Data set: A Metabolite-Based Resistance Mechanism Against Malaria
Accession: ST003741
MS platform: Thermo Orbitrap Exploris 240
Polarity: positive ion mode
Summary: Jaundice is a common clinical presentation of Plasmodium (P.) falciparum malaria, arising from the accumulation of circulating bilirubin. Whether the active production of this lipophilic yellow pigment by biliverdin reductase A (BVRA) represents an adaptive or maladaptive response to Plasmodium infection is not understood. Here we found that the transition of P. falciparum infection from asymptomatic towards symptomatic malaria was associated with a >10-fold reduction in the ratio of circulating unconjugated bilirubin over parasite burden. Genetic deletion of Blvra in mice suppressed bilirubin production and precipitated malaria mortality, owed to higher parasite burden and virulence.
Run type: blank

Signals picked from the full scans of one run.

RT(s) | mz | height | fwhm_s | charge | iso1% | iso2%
45 | 466.373 | 3.0e4 | 5 | - | - | -
45 | 398.326 | 2.6e4 | 4 | - | - | -
45 | 436.363 | 2.6e4 | 4 | - | - | -
45 | 546.374 | 2.3e4 | 5 | - | - | -
46 | 498.363 | 6.9e4 | 5 | - | - | -
46 | 366.321 | 6.6e4 | 6 | - | - | -
46 | 410.347 | 6.5e4 | 5 | - | - | -
46 | 616.462 | 6.2e4 | 6 | - | - | -
46 | 272.258 | 6.0e4 | 5 | - | - | -
46 | 672.524 | 5.9e4 | 6 | - | - | -
46 | 440.358 | 5.8e4 | 6 | - | - | -
46 | 397.378 | 5.5e4 | 5 | - | - | -
46 | 370.295 | 5.4e4 | 6 | - | - | -
46 | 305.268 | 5.2e4 | 6 | - | - | -
46 | 341.316 | 5.2e4 | 5 | - | - | -
46 | 463.342 | 5.1e4 | 5 | - | - | -
46 | 454.373 | 4.9e4 | 6 | - | - | -
46 | 306.300 | 4.9e4 | 5 | - | - | -
46 | 537.379 | 4.8e4 | 5 | - | - | -
46 | 368.315 | 4.8e4 | 4 | - | - | -
46 | 364.305 | 4.7e4 | 6 | - | - | -
46 | 620.436 | 4.7e4 | 4 | - | - | -
46 | 515.366 | 4.7e4 | 4 | - | - | -
46 | 482.368 | 4.6e4 | 6 | - | - | -
46 | 400.305 | 4.6e4 | 7 | - | - | -
46 | 422.347 | 4.6e4 | 5 | - | - | -
46 | 312.229 | 4.6e4 | 5 | - | - | -
46 | 493.353 | 4.4e4 | 4 | - | - | -
46 | 418.243 | 4.2e4 | 6 | - | - | -
46 | 436.399 | 4.2e4 | 6 | - | - | -
46 | 441.329 | 4.0e4 | 5 | - | - | -
46 | 358.295 | 4.0e4 | 6 | - | - | -
46 | 355.282 | 3.8e4 | 4 | - | - | -
46 | 471.340 | 3.7e4 | 5 | - | - | -
46 | 498.399 | 3.5e4 | 6 | - | - | -
46 | 327.008 | 3.3e4 | 4 | - | - | -
46 | 484.384 | 3.2e4 | 7 | - | - | -
46 | 384.310 | 3.1e4 | 6 | - | - | -
46 | 329.005 | 3.1e4 | 5 | - | - | -
46 | 342.263 | 3.0e4 | 6 | - | - | -
46 | 392.227 | 2.8e4 | 7 | - | - | -
46 | 422.364 | 2.8e4 | 4 | - | - | -
46 | 406.242 | 2.8e4 | 7 | - | - | -
46 | 528.410 | 2.7e4 | 5 | - | - | -
46 | 391.341 | 2.5e4 | 6 | - | - | -
46 | 297.242 | 2.2e4 | 5 | - | - | -
47 | 280.263 | 6.3e4 | 6 | - | - | -
47 | 272.143 | 6.1e4 | 4 | - | - | -
47 | 366.265 | 5.8e4 | 4 | - | - | -
47 | 314.232 | 5.1e4 | 6 | - | - | -
47 | 485.269 | 5.0e4 | 4 | - | - | -
47 | 328.248 | 4.9e4 | 6 | - | - | -
47 | 366.285 | 4.8e4 | 6 | - | - | -
47 | 408.331 | 4.7e4 | 6 | - | - | -
47 | 390.212 | 4.6e4 | 6 | - | - | -
47 | 396.295 | 3.6e4 | 6 | - | - | -
47 | 335.279 | 3.6e4 | 5 | - | - | -
47 | 310.237 | 3.3e4 | 4 | - | - | -
47 | 406.206 | 3.2e4 | 4 | - | - | -
47 | 349.294 | 3.2e4 | 5 | - | - | -
47 | 338.233 | 2.9e4 | 5 | - | - | -
47 | 283.190 | 2.5e4 | 6 | - | - | -
47 | 386.326 | 1.8e4 | 7 | - | - | -
48 | 315.156 | 7.3e4 | 4 | - | - | -
48 | 225.196 | 7.3e4 | 4 | - | - | -
48 | 387.180 | 7.3e4 | 5 | - | - | -
48 | 172.169 | 6.8e4 | 6 | - | - | -
48 | 286.201 | 6.7e4 | 5 | - | - | -
48 | 458.234 | 6.0e4 | 4 | - | - | -
48 | 300.216 | 5.8e4 | 6 | - | - | -
48 | 330.263 | 5.7e4 | 7 | - | - | -
48 | 308.243 | 5.6e4 | 6 | - | - | -
48 | 242.211 | 4.8e4 | 4 | - | - | -
48 | 198.185 | 4.7e4 | 9 | - | - | -
48 | 308.206 | 4.4e4 | 7 | - | - | -
48 | 256.227 | 4.2e4 | 10 | - | - | -
48 | 258.242 | 3.8e4 | 4 | - | - | -
48 | 412.290 | 3.7e4 | 9 | - | - | -
48 | 304.175 | 3.5e4 | 7 | - | - | -
48 | 372.274 | 3.4e4 | 5 | - | - | -
48 | 307.247 | 3.0e4 | 7 | - | - | -
48 | 410.311 | 3.0e4 | 5 | - | - | -
48 | 286.237 | 2.9e4 | 8 | - | - | -
48 | 332.344 | 2.5e4 | 49 | - | - | -
48 | 358.258 | 2.3e4 | 6 | - | - | -
49 | 273.253 | 7.1e4 | 5 | - | - | -
49 | 202.143 | 7.0e4 | 4 | - | - | -
49 | 252.217 | 5.9e4 | 5 | - | - | -
49 | 241.143 | 5.5e4 | 6 | - | - | -
49 | 352.269 | 4.7e4 | 6 | - | - | -
49 | 302.232 | 4.3e4 | 6 | - | - | -
49 | 195.138 | 4.1e4 | 5 | - | - | -
49 | 272.222 | 3.7e4 | 5 | - | - | -
49 | 267.158 | 3.6e4 | 5 | - | - | -
49 | 314.196 | 3.6e4 | 7 | - | - | -
49 | 258.206 | 3.2e4 | 5 | - | - | -
49 | 251.164 | 3.1e4 | 7 | - | - | -
49 | 336.238 | 2.8e4 | 7 | - | - | -
49 | 316.248 | 2.6e4 | 7 | - | - | -
50 | 360.201 | 6.6e4 | 5 | - | - | -
